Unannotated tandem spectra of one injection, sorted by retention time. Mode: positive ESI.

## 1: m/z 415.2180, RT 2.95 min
69.0716 (122), 70.0672 (494), 83.0630 (130), 84.0463 (672), 88.0400 (276), 98.0970 (522), 101.0727 (403), 116.0711 (456), 121.9928 (104), 129.0692 (102), 144.1017 (9999), 155.9817 (148), 166.0863 (143), 175.1223 (129), 187.1023 (317), 189.1229 (2800), 197.1214 (137), 208.0965 (889), 225.1235 (799), 226.1181 (953), 227.1005 (724), 231.0951 (222), 239.0144 (156), 254.1471 (161), 255.1404 (156), 269.0916 (103), 272.1578 (674), 283.0028 (455), 300.1544 (2617), 316.1822 (118), 369.1587 (254), 397.2191 (166), 415.2156 (241)

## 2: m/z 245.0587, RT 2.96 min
58.9993 (757), 68.0515 (547), 78.0382 (188), 80.0510 (3452), 82.0314 (233), 86.0077 (346), 96.0468 (447), 97.0110 (351), 98.0091 (215), 99.0239 (232), 108.0436 (554), 114.0375 (1976), 130.0640 (255), 131.0603 (249), 138.0536 (249), 142.0314 (9999), 144.0810 (226), 154.0671 (241), 158.0796 (547), 159.0925 (645), 162.0537 (415), 163.0503 (256), 164.0722 (485), 167.0190 (241), 169.0797 (182), 170.0271 (1228), 171.0921 (334), 190.0822 (493), 199.0533 (395), 201.0568 (242), 204.0872 (322), 213.0704 (238), 227.1134 (456), 228.1049 (527), 230.0987 (212), 245.0589 (557)

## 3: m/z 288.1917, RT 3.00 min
55.0569 (1633), 56.0521 (206), 57.0593 (215), 70.0677 (378), 71.9524 (162), 72.0453 (174), 72.0827 (9999), 86.0960 (189), 100.0745 (143), 102.0557 (181), 117.0618 (155), 118.0858 (1715), 130.0585 (273), 143.0644 (186), 143.1185 (4963), 144.1066 (346), 145.0796 (130), 145.1017 (389), 147.0876 (217), 155.9725 (239), 159.0820 (121), 171.1149 (1877), 182.0643 (161), 185.0701 (130), 186.1093 (196), 187.0612 (229), 189.1232 (2639), 202.0866 (408), 212.0709 (139), 215.0910 (158), 224.0914 (322), 225.0806 (143), 270.0995 (275), 270.1306 (471), 270.1598 (197), 288.1893 (244)

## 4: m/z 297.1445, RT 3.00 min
60.0484 (652), 69.0727 (1399), 70.0310 (470), 70.0669 (900), 85.0274 (518), 95.0553 (410), 96.0446 (9999), 97.0669 (560), 105.0369 (384), 106.0535 (1542), 122.0269 (568), 136.0038 (436), 139.9545 (443), 148.0707 (569), 152.0339 (692), 159.0464 (472), 164.9926 (481), 176.0365 (1117), 176.9817 (746), 177.0681 (498), 178.9940 (1001), 180.1120 (502), 191.0030 (1034), 192.9989 (390), 197.1213 (525), 203.0003 (533), 205.0145 (1339), 207.0220 (538), 207.0403 (1346), 237.0925 (432), 248.9872 (4702), 251.1396 (1186), 251.1861 (445), 265.0205 (6459), 281.0480 (8964), 297.1445 (8183)

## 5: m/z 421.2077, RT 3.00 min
70.0673 (1084), 72.0838 (276), 86.0987 (226), 91.0565 (948), 96.0504 (199), 116.0709 (1261), 119.0465 (709), 136.0454 (794), 136.0752 (9999), 143.0053 (293), 143.0862 (243), 148.0879 (346), 153.0212 (201), 157.0027 (204), 162.0846 (388), 165.0211 (209), 167.1187 (578), 170.9971 (478), 174.1189 (268), 181.1036 (219), 199.0818 (229), 203.0520 (231), 207.1139 (731), 215.0634 (238), 217.0382 (1316), 247.0630 (191), 261.1251 (328), 278.1477 (542), 279.1390 (1998), 289.0627 (1243), 306.1365 (1493), 324.1479 (292), 349.0887 (607), 375.1719 (393), 403.1461 (245), 403.2156 (326)

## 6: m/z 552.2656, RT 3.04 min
86.0992 (527), 106.0508 (1127), 110.0729 (372), 118.0847 (424), 120.0816 (5458), 129.0646 (242), 131.0506 (244), 138.0551 (1042), 140.0703 (504), 157.0505 (356), 166.0844 (8598), 177.1017 (4741), 193.0921 (395), 197.1285 (1893), 205.0927 (406), 209.1306 (821), 221.1356 (316), 222.1126 (317), 223.1073 (9999), 225.1115 (852), 235.0640 (435), 237.1135 (492), 237.1318 (328), 260.1613 (229), 268.1257 (697), 286.0670 (360), 292.1342 (606), 310.1361 (375), 312.1529 (2937), 324.0895 (511), 330.1638 (1418), 330.1821 (387), 368.1180 (272), 534.1837 (656), 534.2131 (328), 534.2507 (1722)

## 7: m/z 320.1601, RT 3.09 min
70.0668 (9999), 86.0988 (402), 103.0517 (247), 105.0695 (222), 108.0464 (225), 110.0708 (341), 112.9971 (230), 120.0803 (4450), 121.0832 (238), 131.0668 (372), 133.0722 (250), 142.0831 (709), 148.0702 (296), 156.0880 (270), 160.0697 (616), 163.0915 (207), 163.1204 (207), 174.1013 (571), 178.0281 (217), 188.0889 (223), 188.1015 (223), 198.1073 (305), 207.0006 (545), 208.1087 (312), 214.1362 (237), 217.1344 (4248), 223.1051 (1898), 228.0911 (572), 228.1058 (409), 245.1258 (1990), 246.1532 (339), 256.1140 (433), 257.0646 (260), 284.1111 (365), 302.1541 (423), 302.1702 (282)

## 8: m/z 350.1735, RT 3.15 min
56.0529 (1355), 70.0670 (1091), 72.0843 (1782), 104.0527 (738), 121.0691 (637), 128.0487 (819), 128.1044 (901), 130.0556 (1156), 136.0749 (1605), 138.0914 (1616), 146.0569 (2187), 150.0591 (4167), 157.1335 (726), 159.0819 (913), 164.0688 (1391), 165.0578 (744), 166.0855 (1306), 173.1296 (1810), 190.0517 (1197), 191.0608 (1201), 197.1225 (1728), 200.1125 (819), 201.1229 (2053), 214.0928 (635), 226.0460 (653), 226.0747 (871), 235.1018 (666), 249.0712 (2057), 251.1081 (3901), 259.1141 (699), 260.1635 (934), 304.1145 (1515), 314.1103 (770), 314.1278 (770), 332.1496 (1583), 350.1703 (9999)

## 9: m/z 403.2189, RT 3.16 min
55.0618 (535), 69.0738 (1199), 70.0687 (483), 72.0824 (9999), 81.0415 (693), 84.0428 (1542), 86.0970 (5800), 102.0641 (389), 129.1022 (7446), 134.0434 (1225), 143.1173 (1439), 157.0954 (4257), 171.1133 (5327), 173.1268 (380), 173.1397 (380), 177.0585 (640), 183.1107 (651), 185.0719 (523), 187.0730 (1514), 201.1159 (955), 225.1599 (2888), 233.1142 (6733), 242.1940 (1123), 251.0708 (610), 260.1680 (621), 261.1341 (622), 270.1829 (2610), 271.1011 (475), 286.1372 (814), 290.1234 (1803), 290.1428 (1229), 293.0490 (1153), 300.1722 (500), 311.0540 (1357), 357.0985 (545), 357.1306 (545)

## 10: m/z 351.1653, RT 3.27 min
70.0312 (1915), 103.0598 (1992), 120.0841 (9999), 128.0633 (3701), 130.0485 (1865), 141.0672 (7572), 144.0838 (1963), 145.0689 (1576), 146.0599 (1976), 152.0355 (3830), 158.0929 (2262), 160.0743 (2483), 169.0610 (3188), 169.0722 (1700), 172.0783 (6381), 174.0954 (1942), 175.0815 (2595), 176.0751 (2602), 177.1038 (1741), 180.1073 (3510), 186.0874 (6020), 188.1073 (2467), 189.1128 (5395), 194.0778 (1822), 198.0398 (2301), 200.0683 (8041), 216.0601 (3364), 217.0902 (1927), 223.0980 (1465), 261.1730 (2114), 269.0995 (1609), 280.1330 (1642), 288.1224 (5790), 288.1545 (1665), 333.1506 (6865), 334.1794 (2391)

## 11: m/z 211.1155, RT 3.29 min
52.0226 (111), 53.0275 (120), 55.0591 (167), 56.0612 (275), 56.9712 (186), 59.0528 (205), 60.0529 (111), 67.0445 (101), 67.0528 (151), 68.0534 (934), 69.0382 (111), 69.0563 (793), 69.0727 (824), 70.0742 (793), 73.0663 (680), 74.0698 (388), 78.0345 (381), 79.0389 (408), 96.0453 (9999), 97.0484 (9076), 113.0306 (142), 113.1109 (164), 211.1151 (5825)

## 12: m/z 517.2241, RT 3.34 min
69.0694 (315), 70.0676 (317), 87.0512 (530), 97.9944 (1031), 136.0065 (221), 138.0226 (890), 143.0524 (679), 144.1042 (227), 148.0617 (2189), 152.0427 (2568), 153.0519 (234), 154.0493 (2115), 155.0546 (2123), 157.1010 (237), 173.0859 (1121), 194.0789 (1847), 198.0408 (9262), 199.0501 (4809), 199.1049 (267), 213.0690 (553), 214.1271 (554), 216.0555 (1113), 259.0678 (610), 270.1136 (2179), 315.1307 (1345), 335.1194 (1387), 353.1721 (1423), 357.1200 (5546), 357.1376 (3935), 358.1304 (9999), 358.1580 (1433), 428.2108 (392), 453.0739 (806), 499.1732 (423), 499.2221 (1692)

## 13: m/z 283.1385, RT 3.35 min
60.0577 (720), 70.0313 (823), 70.0676 (3088), 71.0480 (1146), 117.0607 (1004), 122.0902 (1086), 126.0544 (3235), 132.0764 (1004), 133.0837 (630), 138.0556 (2553), 145.0597 (657), 151.0845 (537), 152.0699 (2546), 154.0846 (1017), 160.0751 (2964), 164.0808 (420), 173.0808 (862), 178.0842 (9999), 180.1018 (440), 183.0745 (1699), 191.1206 (604), 196.0890 (917), 196.0986 (1376), 209.0914 (632), 209.1281 (1421), 219.0859 (970), 220.1108 (486), 222.1223 (814), 223.1046 (2937), 224.0914 (2861), 241.1079 (1017), 265.0867 (1422), 265.1187 (1067), 265.1519 (1334), 265.2005 (711), 283.1348 (7856)

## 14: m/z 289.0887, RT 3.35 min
53.0398 (256), 54.0462 (178), 55.0579 (685), 56.0522 (689), 67.0556 (261), 69.0565 (126), 69.0717 (154), 72.0805 (220), 79.0534 (209), 81.0339 (2077), 82.0381 (1101), 82.0653 (258), 84.0405 (229), 84.0805 (5434), 86.0970 (289), 104.0606 (266), 121.0624 (130), 122.0224 (149), 128.9810 (279), 130.0851 (9999), 132.1011 (251), 160.0792 (298), 169.0739 (120), 172.0823 (221), 229.0939 (102), 229.1303 (127), 243.1167 (236), 243.1751 (171), 271.1050 (166), 271.1580 (194), 289.0869 (299)

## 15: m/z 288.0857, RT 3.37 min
53.0418 (1146), 70.0666 (210), 77.0390 (180), 79.0527 (149), 81.0350 (9999), 84.0458 (535), 85.0486 (343), 86.0975 (546), 91.0527 (109), 94.0277 (280), 96.0441 (134), 102.0551 (108), 103.0552 (383), 107.0521 (173), 109.0549 (222), 119.0499 (124), 121.0624 (134), 122.0240 (301), 130.0505 (295), 131.0473 (200), 137.0627 (134), 140.0329 (126), 144.1012 (209), 147.0415 (148), 147.0780 (148), 158.0791 (372), 159.0822 (336), 180.1145 (122), 198.0777 (150), 242.0874 (189), 242.1307 (213), 270.1021 (125), 273.1071 (188), 288.0870 (3220)

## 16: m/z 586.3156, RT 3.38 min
70.0709 (584), 86.0991 (691), 157.1321 (1576), 185.1307 (1647), 187.1078 (4189), 198.0936 (655), 198.1194 (524), 203.1388 (663), 209.1250 (404), 211.1473 (541), 212.0958 (1017), 216.0966 (684), 235.0999 (428), 267.0827 (1598), 267.1010 (456), 268.1622 (457), 282.1731 (469), 300.1888 (1129), 301.1343 (485), 304.1313 (487), 337.1740 (1197), 355.1907 (1053), 356.1835 (703), 357.1822 (704), 382.1930 (546), 382.2096 (2365), 383.1945 (729), 400.2292 (2048), 402.1893 (560), 454.1154 (595), 454.1921 (793), 480.2516 (612), 568.2415 (888), 568.3121 (1776), 569.2933 (2444), 586.3233 (9999)

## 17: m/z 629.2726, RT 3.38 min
86.0993 (600), 136.0847 (1005), 163.0872 (1376), 172.0221 (848), 198.1294 (1213), 205.0935 (926), 222.1306 (1284), 226.1323 (648), 229.0694 (326), 240.1218 (1503), 240.1331 (6479), 309.9997 (379), 357.1826 (3462), 359.1247 (817), 369.1755 (4140), 397.1592 (5580), 397.1803 (1503), 440.1912 (452), 488.1408 (1904), 512.2214 (2439), 512.2629 (975), 531.1761 (1490), 540.2092 (2003), 540.2318 (2003), 585.2380 (1042), 585.2875 (1564), 611.2495 (2131), 611.2863 (3195), 612.2704 (533), 629.2744 (9999)

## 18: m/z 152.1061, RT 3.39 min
50.0200 (123), 51.0241 (317), 53.0432 (127), 63.0081 (184), 67.0421 (756), 77.0370 (591), 78.0335 (410), 79.0543 (172), 80.0466 (138), 81.0325 (243), 93.0597 (205), 94.0287 (187), 94.0651 (225), 95.0366 (301), 96.0428 (114), 96.0524 (114), 104.0480 (1062), 108.0434 (301), 116.0529 (254), 122.0587 (9999), 123.0676 (3964), 134.0560 (358), 135.0279 (224), 136.0752 (1149), 137.0816 (452), 152.1056 (2654)

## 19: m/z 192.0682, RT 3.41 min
53.0408 (757), 56.0528 (8632), 57.0381 (665), 58.9982 (296), 61.0130 (9999), 68.0515 (1993), 70.9967 (369), 72.0788 (278), 73.0857 (187), 74.0255 (1176), 74.0608 (1129), 81.0330 (1132), 87.0270 (612), 91.0542 (313), 98.0597 (7856), 102.0543 (828), 103.0540 (111), 104.0531 (5766), 117.0582 (355), 132.0777 (251), 133.0325 (6528), 144.0635 (4248), 146.0605 (1454), 146.0974 (264), 148.0811 (998), 150.0598 (3657), 162.0649 (557), 164.0733 (2241), 174.0827 (144), 174.1060 (289), 192.0696 (1439)

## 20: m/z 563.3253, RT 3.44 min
86.0977 (4164), 120.0798 (1951), 155.9719 (1740), 188.0301 (1485), 189.1213 (3725), 194.0886 (2156), 197.1311 (2064), 199.1805 (8080), 200.1844 (2300), 206.0808 (9999), 227.1780 (7346), 228.1747 (6431), 236.1126 (1664), 240.1294 (1919), 261.1270 (4503), 267.0637 (1897), 273.1047 (2558), 285.1132 (3921), 285.1825 (5879), 299.1434 (1606), 302.2013 (5918), 302.2193 (2421), 303.1375 (3502), 303.1581 (2694), 303.2071 (4715), 303.2213 (2964), 316.0420 (1650), 317.1506 (2480), 332.0701 (1974), 335.0843 (2975), 358.2057 (2344), 374.2221 (3891), 394.1900 (1536), 402.1439 (1863), 545.2055 (2890), 545.2804 (3615)

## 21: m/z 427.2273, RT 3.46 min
56.0526 (638), 70.0700 (1427), 75.0550 (1846), 84.0460 (3989), 86.1007 (2866), 129.0679 (4709), 135.0411 (991), 148.0776 (1037), 152.0322 (788), 163.0834 (3808), 181.0574 (860), 186.0867 (9999), 187.1465 (2040), 195.0808 (893), 196.0370 (597), 196.0735 (895), 197.1295 (4787), 213.1172 (1555), 225.1214 (2878), 225.1328 (799), 236.1395 (982), 252.1230 (677), 253.0830 (678), 276.1635 (3186), 282.1455 (716), 282.1621 (1432), 299.0663 (3869), 299.1630 (7553), 328.1736 (1158), 391.1596 (1265), 409.1277 (646), 409.1543 (1723), 409.2028 (3232), 410.1869 (1295), 410.2182 (1295), 427.2281 (4404)

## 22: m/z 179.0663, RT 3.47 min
55.0558 (981), 65.0439 (355), 81.0384 (397), 82.9617 (401), 91.0536 (2734), 105.0737 (452), 108.0738 (1374), 119.0496 (1924), 123.0919 (9999), 147.0457 (5878), 150.1212 (1080), 151.1293 (1083), 179.0651 (590)

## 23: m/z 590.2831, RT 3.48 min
72.0795 (740), 72.0828 (1111), 86.0962 (1618), 106.0448 (1197), 129.0612 (991), 141.0631 (1380), 144.0990 (3315), 172.0939 (1144), 177.0510 (774), 197.1278 (9999), 199.1712 (820), 200.1314 (411), 202.1414 (1240), 202.1584 (2893), 213.1263 (2121), 229.1031 (440), 231.1604 (6186), 261.1206 (5634), 261.1438 (705), 267.1410 (950), 270.1457 (1911), 285.1544 (982), 285.2014 (1964), 312.1560 (5136), 316.2185 (2068), 324.1515 (523), 330.1090 (1584), 330.1539 (1056), 330.1719 (3432), 330.1853 (3169), 340.0977 (2145), 360.1765 (1103), 448.2005 (1847), 554.2673 (2053), 572.1982 (2780), 590.2845 (6357)

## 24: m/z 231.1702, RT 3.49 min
53.0413 (180), 55.0576 (4860), 56.0521 (430), 57.0601 (989), 72.0827 (9999), 86.0979 (1042), 132.1021 (450), 231.1697 (229)

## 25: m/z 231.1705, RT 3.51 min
53.0417 (238), 55.0574 (5122), 56.0523 (437), 57.0601 (1006), 72.0825 (9999), 86.0975 (1172), 132.1021 (554), 185.1655 (118), 231.1715 (200)

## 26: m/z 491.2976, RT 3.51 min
72.0821 (3557), 86.0924 (500), 132.1027 (894), 144.0964 (862), 166.0442 (231), 169.1363 (584), 172.0942 (314), 180.0779 (321), 197.1307 (1387), 199.0957 (169), 213.1233 (262), 226.1096 (630), 231.1355 (591), 231.1675 (9999), 232.1655 (137), 245.0561 (375), 249.0890 (378), 259.1378 (385), 261.1250 (967), 282.0945 (101), 289.1350 (305), 301.1418 (208), 336.1765 (439), 429.1834 (124), 445.1761 (379), 455.1786 (255), 473.1839 (260)

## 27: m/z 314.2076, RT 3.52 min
55.0570 (189), 70.0674 (9999), 72.0827 (1130), 98.0616 (146), 126.0554 (124), 169.1337 (5248), 171.1476 (140), 197.1288 (1842), 217.1547 (1058), 268.1171 (109), 314.2083 (1020)

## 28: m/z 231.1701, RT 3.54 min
53.0424 (175), 55.0573 (5317), 56.0522 (407), 57.0600 (930), 72.0828 (9999), 86.0979 (1002), 132.1015 (489), 231.1668 (279)

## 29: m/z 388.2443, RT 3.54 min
72.0806 (5859), 73.0480 (1518), 86.0978 (1573), 98.0945 (1120), 100.0772 (969), 116.0751 (1218), 126.0906 (3967), 128.0701 (914), 129.0569 (1651), 136.0797 (942), 144.0963 (2812), 147.0798 (1371), 151.0255 (1786), 173.0900 (1063), 178.0753 (1725), 185.1657 (989), 197.1223 (1361), 204.0691 (923), 222.9327 (964), 225.1576 (9999), 227.1138 (973), 231.1675 (6259), 231.1872 (1473), 232.1759 (1969), 241.1726 (1003), 245.1537 (2275), 250.9689 (4350), 253.1438 (1028), 253.1621 (3835), 262.0726 (1046), 265.0207 (2103), 266.9986 (8940), 281.0578 (3112), 355.0730 (6240), 370.1613 (932), 371.1105 (1866)

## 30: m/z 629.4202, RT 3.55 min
70.0641 (1072), 70.0702 (506), 86.1051 (149), 156.0741 (503), 161.1017 (204), 169.1323 (4270), 187.1129 (220), 197.1289 (5283), 198.1254 (453), 199.1801 (682), 203.1413 (459), 217.1557 (1305), 227.1740 (1517), 229.1131 (244), 231.1693 (980), 253.1371 (256), 267.1379 (395), 279.1350 (135), 314.2086 (9999), 314.2432 (143), 315.2048 (1001), 316.1995 (286), 316.2124 (1217), 316.2307 (788), 336.1886 (148), 611.2704 (398), 611.3035 (199)

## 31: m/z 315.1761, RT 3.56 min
55.0564 (325), 56.0569 (187), 70.0672 (9999), 71.0697 (3413), 72.0813 (1031), 73.0854 (573), 98.0615 (449), 112.0794 (331), 113.0763 (465), 118.0869 (323), 126.0595 (228), 138.0928 (331), 140.0629 (222), 140.1454 (627), 146.0651 (283), 154.0628 (194), 162.0964 (239), 162.1190 (299), 168.0701 (284), 168.1108 (324), 169.1327 (5458), 170.1368 (6703), 172.1465 (344), 197.1291 (1293), 198.1289 (2583), 207.0902 (405), 217.1578 (484), 218.1571 (1315), 243.1080 (1070), 255.1147 (374), 267.1469 (460), 269.1271 (305), 287.1483 (212), 297.1278 (754), 297.1635 (216), 297.2097 (377)

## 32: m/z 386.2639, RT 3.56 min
55.0567 (563), 70.0682 (156), 72.0828 (6542), 84.0474 (106), 86.0959 (399), 132.1012 (1003), 136.0419 (154), 137.0577 (155), 138.0907 (194), 156.1008 (579), 174.0977 (131), 185.1649 (337), 186.0720 (406), 213.1566 (241), 231.0537 (503), 231.1703 (9999), 232.1552 (258), 235.1081 (279), 235.1140 (101), 236.1116 (204), 236.1286 (760), 237.0808 (356), 251.1087 (419), 254.1367 (183), 255.0921 (581), 269.1346 (163), 271.1248 (163), 279.1233 (166), 280.0660 (221), 368.1252 (635), 368.1638 (413)

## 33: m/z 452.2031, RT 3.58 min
70.0640 (304), 72.0820 (540), 105.0732 (186), 130.0670 (104), 132.0794 (2759), 136.0789 (637), 156.0970 (454), 161.0578 (346), 164.0704 (2387), 178.0864 (9999), 179.0720 (243), 206.1083 (261), 208.0997 (393), 225.1221 (136), 247.1349 (715), 251.0666 (1080), 277.1585 (3693), 297.1087 (157), 305.1569 (1111), 367.1332 (697), 381.1735 (532), 393.0490 (541), 406.0902 (550), 406.1328 (183), 434.1646 (2651)

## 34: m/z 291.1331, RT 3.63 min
86.0945 (4665), 91.0638 (1383), 98.0575 (1436), 107.0527 (2500), 112.0428 (1534), 119.0652 (2109), 130.0638 (1654), 133.0780 (1673), 134.0576 (3917), 136.0820 (4509), 146.0572 (4964), 147.0885 (2345), 158.1155 (9999), 159.0946 (3047), 161.0587 (2453), 162.0578 (4307), 175.0963 (1279), 183.0847 (1308), 189.0727 (3987), 189.1366 (1993), 190.0139 (1332), 192.1100 (2009), 200.1148 (1367), 217.0987 (2847), 230.1021 (2199), 231.1042 (2203), 231.1169 (1469), 245.1138 (5296), 245.1602 (3782), 247.1053 (2279), 247.1729 (1519), 249.0825 (1526), 255.1236 (3087), 263.1405 (3135), 273.1151 (2396), 273.1266 (1579)

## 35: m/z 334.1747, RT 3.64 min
70.0677 (9999), 71.0693 (606), 84.0458 (3295), 85.0457 (994), 86.1010 (2002), 91.0543 (1029), 104.0601 (1467), 110.0749 (3395), 120.0637 (1576), 120.0793 (3348), 120.0868 (1379), 134.0615 (1249), 136.0764 (839), 155.0786 (1343), 159.0893 (1814), 164.0745 (1842), 178.0791 (1439), 183.0809 (973), 191.1088 (994), 202.0781 (2554), 214.0827 (526), 217.1185 (1589), 217.1326 (7643), 217.1461 (1854), 226.1290 (1622), 237.1214 (3045), 244.0886 (1685), 245.1172 (3376), 260.1092 (1159), 271.1537 (4144), 275.1387 (596), 288.0877 (1831), 288.1187 (5799), 288.1787 (4883), 299.1190 (1865), 316.1227 (2877)

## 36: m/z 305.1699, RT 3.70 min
55.0575 (550), 56.0519 (718), 70.0752 (312), 74.0625 (757), 77.0396 (234), 82.0689 (753), 84.0829 (4724), 86.0955 (398), 96.0491 (261), 102.0529 (215), 111.0597 (674), 121.0615 (235), 130.0859 (9999), 132.0949 (436), 148.0934 (1741), 155.0812 (597), 158.0744 (268), 159.0696 (269), 160.0751 (270), 171.0516 (209), 175.0832 (282), 185.0721 (290), 187.0771 (219), 187.0866 (547), 189.1327 (220), 199.1257 (301), 202.0850 (455), 226.1343 (321), 228.1016 (322), 231.1319 (324), 232.1414 (325), 259.1029 (472), 259.1415 (258), 270.1174 (394), 276.1379 (354), 287.1373 (542)

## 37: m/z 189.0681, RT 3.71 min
55.0564 (575), 56.9671 (1170), 70.0669 (8710), 74.0049 (333), 74.9889 (4194), 77.0409 (680), 84.0859 (2666), 113.0700 (2473), 115.0534 (1247), 116.0550 (9999), 131.0643 (2218), 133.0714 (1341), 133.0784 (671), 141.0600 (1841), 144.0475 (8139), 145.0825 (934), 148.0634 (4243), 159.0940 (733), 173.1065 (510)

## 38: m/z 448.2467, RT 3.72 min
72.0776 (355), 85.0853 (771), 87.0999 (2342), 96.0491 (820), 136.0721 (1464), 182.0897 (5078), 198.1093 (2354), 202.1241 (2377), 210.1147 (9999), 211.0589 (5468), 211.1040 (2431), 215.0935 (1839), 215.1090 (1227), 221.1146 (1866), 232.0940 (3185), 234.1626 (2560), 236.0832 (643), 238.1259 (3870), 253.0808 (1996), 255.1212 (1336), 270.1320 (2750), 271.1210 (1377), 309.1291 (1471), 356.0461 (2367), 402.1380 (5031), 404.2123 (841), 412.1028 (1698), 430.1233 (3469), 430.1527 (2603), 430.2046 (867), 430.2265 (4336)

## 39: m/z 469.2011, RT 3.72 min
70.0683 (1837), 84.0756 (447), 86.0957 (1585), 96.0436 (239), 96.0482 (1674), 110.0692 (768), 116.0751 (3153), 120.0736 (802), 128.0581 (276), 130.0898 (3059), 147.0499 (887), 165.0489 (313), 165.0565 (940), 185.1268 (995), 185.1383 (995), 208.0629 (1056), 210.1122 (6716), 211.1020 (709), 213.1237 (8171), 219.0754 (361), 229.1012 (1108), 232.0972 (372), 239.0905 (1508), 250.0668 (1157), 260.0897 (9999), 260.1094 (2754), 285.1516 (1648), 292.1053 (834), 377.0953 (1421), 395.1417 (485), 405.1506 (982)

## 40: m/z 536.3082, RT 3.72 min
70.0655 (118), 96.0458 (368), 121.0685 (310), 147.0684 (1194), 175.1037 (248), 207.0250 (270), 210.1097 (9999), 211.1088 (613), 242.1103 (438), 244.1237 (439), 258.0929 (151), 281.0382 (943), 281.0546 (2829), 326.9515 (678), 326.9719 (339), 327.1307 (509), 327.1735 (339), 404.1031 (377), 519.1433 (427), 536.3027 (1086)

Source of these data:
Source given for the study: vinegar
Instrument: Agilent 5977B,  TripleTOF5600
Sample: material: commercial vinegar
Dataset: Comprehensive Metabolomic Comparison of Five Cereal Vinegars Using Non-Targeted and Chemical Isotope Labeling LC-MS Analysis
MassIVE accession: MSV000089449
